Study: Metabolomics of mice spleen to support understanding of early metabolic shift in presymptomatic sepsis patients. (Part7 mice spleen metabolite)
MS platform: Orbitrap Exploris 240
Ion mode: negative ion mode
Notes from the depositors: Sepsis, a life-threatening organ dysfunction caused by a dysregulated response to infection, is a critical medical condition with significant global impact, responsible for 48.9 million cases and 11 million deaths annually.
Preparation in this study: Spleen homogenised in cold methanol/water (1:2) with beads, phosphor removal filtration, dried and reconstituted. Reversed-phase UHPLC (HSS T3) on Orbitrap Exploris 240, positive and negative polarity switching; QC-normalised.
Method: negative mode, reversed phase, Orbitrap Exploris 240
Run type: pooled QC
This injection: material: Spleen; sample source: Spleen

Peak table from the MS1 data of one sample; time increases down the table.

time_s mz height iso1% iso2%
433 169.925 7.5e4 - -
433 157.899 6.4e4 - -
433 142.914 6.0e4 - -
434 227.894 2.7e5 - -
434 201.889 1.0e5 - -
434 123.902 8.4e4 - -
434 238.875 7.3e4 - -
435 211.098 1.7e5 - -
435 183.005 1.3e5 - -
436 322.941 8.5e4 - -
436 249.032 8.1e4 - -
436 725.407 7.7e4 - -
436 390.240 7.5e4 - -
436 281.010 7.1e4 - -
436 307.968 5.8e4 - -
437 119.908 1.0e5 - -
437 270.020 9.8e4 - -
437 289.906 7.3e4 - -
437 247.963 5.7e4 - -
437 329.927 3.4e5 16 41
437 241.039 3.1e5 - -
437 482.056 2.0e5 - -
437 332.020 1.3e5 - -
437 224.027 1.1e5 - -
437 125.097 1.1e5 - -
437 225.025 1.0e5 - -
437 209.080 8.8e4 - -
437 352.933 7.8e4 - -
437 287.023 6.5e4 - -
437 321.991 6.4e4 - -
438 287.107 1.7e5 - -
438 241.119 8.1e4 - -
438 155.071 5.8e4 - -
439 202.091 7.3e4 - -
439 348.051 1.9e5 - -
439 338.023 1.2e5 - -
439 362.031 5.6e4 - -
440 402.261 3.2e5 17 -
440 356.255 3.1e5 19 -
440 392.232 2.3e5 - -
440 470.249 2.0e5 - -
440 419.251 7.6e4 - -
440 394.229 6.9e4 - -
441 145.087 8.5e4 - -
441 303.145 6.6e4 - -
442 214.145 2.2e5 - -
442 332.183 1.2e5 - -
443 253.192 3.5e5 17 -
443 255.062 1.2e5 - -
443 357.196 1.1e5 - -
443 371.255 8.5e4 - -
444 385.961 4.3e5 24 -
444 241.039 2.8e5 - -
444 236.096 2.5e5 8 -
444 224.027 1.4e5 - -
444 375.933 1.1e5 - -
444 225.025 1.0e5 - -
445 684.413 4.4e5 46 -
445 287.198 2.6e5 17 -
445 69.493 6.4e4 - -
445 455.324 5.1e5 18 -
445 491.301 4.6e5 24 34
445 518.320 3.2e5 26 -
445 185.082 1.3e5 - -
445 514.307 1.2e5 - -
445 102.934 5.9e4 - -
446 210.077 7.3e4 - -
447 309.101 4.0e5 16 -
448 299.027 2.1e5 - -
450 201.113 4.0e5 - -
450 165.979 2.1e5 - -
450 159.103 5.9e4 - -
452 231.103 9.5e4 - -
453 185.118 9.5e4 - -
453 269.085 6.7e4 - -
453 228.161 2.7e5 - -
453 188.951 1.2e5 - -
453 190.949 8.7e4 - -
453 144.962 8.5e4 - -
453 294.065 6.3e4 - -
455 250.976 2.8e5 - -
455 134.987 1.5e5 - -
455 417.213 8.3e4 - -
455 152.035 7.5e4 - -
456 345.155 1.1e5 - -
458 309.101 3.2e5 16 -
459 221.082 8.5e4 - -
459 399.977 6.1e4 - -
459 682.401 3.6e5 33 -
459 614.414 2.5e5 - -
459 568.408 2.3e5 33 -
459 604.385 2.2e5 - -
459 631.404 2.1e5 38 -
459 627.391 1.1e5 - -
461 299.198 3.8e5 - -
461 431.229 2.1e5 29 -
461 413.191 6.7e4 - -
461 102.933 5.8e4 - -
461 215.129 3.9e5 - -
461 98.939 9.2e4 - -
462 329.085 1.0e5 - -
463 369.228 6.9e4 - -
463 199.134 1.5e5 - -
463 173.118 1.1e5 - -
463 133.907 5.9e4 - -
464 403.945 2.8e5 - -
464 387.099 1.5e5 - -
464 315.058 1.2e5 - -
464 281.027 2.1e5 - -
464 298.047 1.9e5 - -
464 405.943 1.4e5 - -
464 299.044 1.2e5 - -
464 223.028 1.0e5 - -
464 429.051 8.5e4 - -
464 411.980 7.2e4 - -
464 384.935 6.5e4 - -
464 426.952 6.2e4 - -
466 426.968 1.0e5 - -
466 416.207 9.2e4 - -
466 348.220 7.2e4 - -
467 133.906 8.6e4 - -
467 253.145 1.2e5 - -
467 462.877 1.2e5 - -
468 459.981 2.2e5 - -
468 193.087 1.1e5 - -
468 102.934 5.7e4 - -
469 686.752 8.6e4 - -
470 381.987 4.3e5 18 -
470 451.970 2.2e5 - -
470 355.029 1.8e5 - -
470 370.003 1.5e5 - -
470 371.958 1.5e5 - -
470 363.924 1.3e5 - -
470 447.980 1.1e5 - -
470 400.972 1.1e5 - -
470 427.989 1.1e5 - -
470 377.947 7.6e4 - -
470 384.861 7.1e4 - -
470 594.218 6.8e4 - -
471 129.976 9.8e4 - -
471 598.854 5.7e4 - -
472 229.144 1.2e5 - -
472 223.902 7.1e4 - -
473 219.951 6.9e4 - -
474 315.181 9.7e4 - -
475 488.238 3.4e5 25 -
475 420.251 1.1e5 - -
475 459.980 8.5e4 - -
478 223.134 9.7e4 - -
478 754.740 7.1e4 - -
478 428.070 2.2e5 23 -
478 438.098 2.0e5 - -
478 407.169 1.3e5 - -
478 239.067 1.1e5 - -
478 418.041 8.2e4 - -
478 223.901 7.2e4 - -
478 102.934 6.7e4 - -
478 236.105 5.7e4 - -
479 180.067 5.9e4 - -
480 589.762 5.8e4 - -
480 435.206 9.9e4 - -
481 239.129 2.8e5 - -
481 195.139 9.6e4 - -
482 331.249 3.1e5 - -
482 676.797 8.4e4 - -
482 473.996 1.7e5 - -
482 396.891 8.1e4 - -
482 463.967 6.7e4 - -
483 429.988 2.5e5 - -
483 419.959 2.0e5 - -
483 194.082 9.9e4 - -
483 102.934 6.4e4 - -
484 243.160 1.6e5 - -
486 384.161 1.7e5 - -
486 682.150 1.3e5 45 -
486 435.206 1.2e5 - -
486 646.189 1.0e5 - -
486 658.173 9.5e4 - -
486 223.901 9.3e4 - -
486 219.950 8.5e4 - -
486 750.137 7.1e4 - -
486 760.093 6.8e4 - -
486 83.931 5.9e4 - -
486 601.323 1.0e5 - -
487 390.044 3.4e5 - -
487 380.015 2.8e5 - -
487 126.881 1.9e5 - -
487 344.038 1.3e5 - -
487 334.010 1.3e5 - -
487 362.049 9.6e4 - -
487 440.886 7.0e4 - -
487 216.883 6.9e4 - -
487 369.987 5.8e4 - -
488 227.165 1.7e5 - -
488 346.054 1.3e5 - -
488 336.026 1.1e5 - -
488 411.306 1.1e5 - -
488 411.881 6.5e4 - -
490 175.910 6.7e4 - -
491 121.905 6.5e4 - -
491 209.923 6.0e4 - -
491 235.858 5.9e4 - -
492 163.897 7.8e4 - -
492 223.901 8.8e4 - -
492 622.707 6.3e4 - -
492 325.833 5.9e4 - -
494 242.082 5.7e4 - -
494 194.082 3.4e5 - -
496 316.948 1.0e5 - -
497 394.890 4.6e5 - -
497 470.979 2.4e5 35 -
497 183.848 2.0e5 - -
497 456.006 1.5e5 - -
497 608.809 1.2e5 - -
497 444.022 6.2e4 - -
497 437.943 5.9e4 - -
498 297.827 8.2e4 - -
498 453.787 6.7e4 - -
498 446.906 6.5e4 - -
499 688.752 6.0e4 - -
499 452.923 5.8e4 - -
499 378.918 1.1e5 - -
499 310.931 9.4e4 - -
499 180.906 7.7e4 - -
499 102.934 7.3e4 - -
499 172.909 5.8e4 - -
500 143.935 1.4e5 - -
500 792.690 9.4e4 - -
500 219.950 8.9e4 - -
501 248.904 2.7e5 - -
501 163.847 1.2e5 - -
501 242.887 7.5e4 - -
501 121.905 7.1e4 - -
501 145.923 6.8e4 - -
502 219.863 1.5e5 - -
502 216.864 7.7e4 - -
502 190.888 6.5e4 - -
502 191.860 5.7e4 - -
502 243.890 1.9e5 - -
502 542.822 8.7e4 - -
503 462.805 9.0e4 - -
503 473.836 7.5e4 - -
503 245.887 7.1e4 - -
503 326.903 4.0e5 - -
503 530.866 7.0e4 - -
503 670.780 6.5e4 - -
504 123.878 9.0e4 - -
504 102.934 8.1e4 - -
504 271.929 7.8e4 - -
504 205.014 7.4e4 - -
505 343.260 2.9e5 - -
505 233.861 9.3e4 - -
505 164.836 6.1e4 - -
505 437.221 5.9e4 - -
505 524.849 1.1e5 - -
506 328.213 1.7e5 - -
506 456.862 1.4e5 - -
506 223.900 1.0e5 - -
506 316.801 6.2e4 - -
506 548.798 5.7e4 - -
506 514.893 5.7e4 - -
507 242.944 1.8e5 - -
507 474.835 1.3e5 - -
508 540.822 2.1e5 - -
508 133.907 1.3e5 - -
509 239.067 3.4e5 - -
509 299.234 8.3e4 - -
509 316.875 7.6e4 - -
510 123.902 2.0e5 - -
510 601.762 7.2e4 - -
510 387.287 6.2e4 - -
511 234.924 4.3e5 - -
511 213.915 4.0e5 - -
511 238.875 3.1e5 - -
511 205.840 2.5e5 - -
511 203.886 2.4e5 - -
511 289.934 2.1e5 - -
511 119.908 1.9e5 - -
511 279.906 1.9e5 - -
511 228.846 1.5e5 - -
511 252.916 1.4e5 - -
511 186.904 1.2e5 - -
511 230.843 1.2e5 - -
511 209.834 8.7e4 - -
511 411.078 7.4e4 - -
511 228.908 6.3e4 - -
511 224.896 4.9e5 - -
511 201.889 3.7e5 - -
511 207.837 2.7e5 - -
511 101.941 2.5e5 - -
511 142.914 2.1e5 - -
511 158.908 1.9e5 - -
511 333.136 1.8e5 - -
511 226.892 1.8e5 - -
511 91.912 1.3e5 - -
511 350.125 1.3e5 - -
511 401.123 1.1e5 - -
511 161.850 1.0e5 - -
511 517.968 9.8e4 - -
511 212.911 7.7e4 - -
512 293.885 9.1e4 - -
512 511.793 6.9e4 - -
513 253.919 1.6e5 - -
513 220.896 8.7e4 - -
513 102.934 6.7e4 - -
513 204.018 5.8e4 - -
514 192.993 3.9e5 - -
514 129.867 1.3e5 - -
514 365.140 1.3e5 - -
514 511.071 6.1e4 - -
515 472.834 5.1e5 - -
515 534.805 1.4e5 - -
515 229.874 1.0e5 - -
516 240.872 1.2e5 - -
516 247.902 7.8e4 - -
516 443.084 5.7e4 - -
517 189.858 6.7e4 - -
518 125.899 6.5e4 - -
519 169.925 2.2e5 - -
519 214.867 1.1e5 - -
519 102.934 8.4e4 - -
519 310.857 5.9e4 - -
520 148.879 3.7e5 - -
520 525.808 7.2e4 - -
520 226.900 6.8e4 - -
520 193.857 5.6e4 - -
521 159.897 1.2e5 - -
521 213.873 8.3e4 - -
521 281.903 6.3e4 - -
521 136.902 5.7e4 - -
521 157.899 2.1e5 - -
521 150.877 1.2e5 - -
521 303.913 1.1e5 - -
521 238.937 1.1e5 - -
521 328.904 8.8e4 - -
521 448.132 8.7e4 - -
521 371.901 8.6e4 - -
521 122.894 8.1e4 - -
521 656.715 7.7e4 - -
522 313.239 2.7e5 - -
522 443.831 1.2e5 - -
522 458.161 1.0e5 - -
523 620.764 1.0e5 - -
523 174.908 9.3e4 - -
523 114.918 9.8e4 - -
523 592.837 6.9e4 - -
524 349.836 2.0e5 - -
524 470.838 8.6e4 - -
525 223.902 9.9e4 - -
525 622.761 5.9e4 - -
526 219.951 1.0e5 - -
526 207.976 6.1e4 - -
528 693.211 2.4e5 44 35
528 569.206 1.8e5 - -
528 793.135 1.1e5 - -
528 390.907 1.0e5 - -
528 692.204 1.0e5 - -
528 118.993 1.0e5 - -
528 92.920 9.2e4 - -
528 442.166 7.9e4 - -
528 217.952 7.7e4 - -
528 544.204 6.9e4 - -
529 625.224 4.8e5 34 32
529 540.234 4.4e5 36 18
529 132.868 3.7e5 - -
529 421.227 3.1e5 18 -
529 923.543 3.0e5 - -
529 538.167 2.7e5 47 15
529 537.175 2.5e5 - -
529 527.276 2.0e5 24 -
529 624.216 1.8e5 - -
529 609.251 1.7e5 - -
529 598.239 1.6e5 36 -
529 913.587 1.5e5 71 -
529 265.148 1.5e5 - -
529 620.222 1.3e5 57 -
529 255.929 1.3e5 - -
529 560.182 1.1e5 - -
529 925.547 1.1e5 - -
529 494.228 1.1e5 - -
529 102.934 1.0e5 - -
529 677.239 9.2e4 - -
529 647.132 9.2e4 - -
529 569.306 9.1e4 - -
529 203.087 8.3e4 - -
529 611.155 8.1e4 - -
529 615.195 7.7e4 - -
529 572.147 6.8e4 - -
529 455.313 6.4e4 - -
529 203.074 6.3e4 - -
529 131.944 5.9e4 - -
529 102.949 4.8e5 - -
529 552.234 4.2e5 44 35
529 536.171 4.0e5 - -
529 657.161 4.0e5 40 23
529 912.507 3.5e5 75 60
529 579.218 3.0e5 42 -
529 541.264 2.6e5 25 47
529 559.237 2.6e5 28 34
529 615.268 2.2e5 28 -
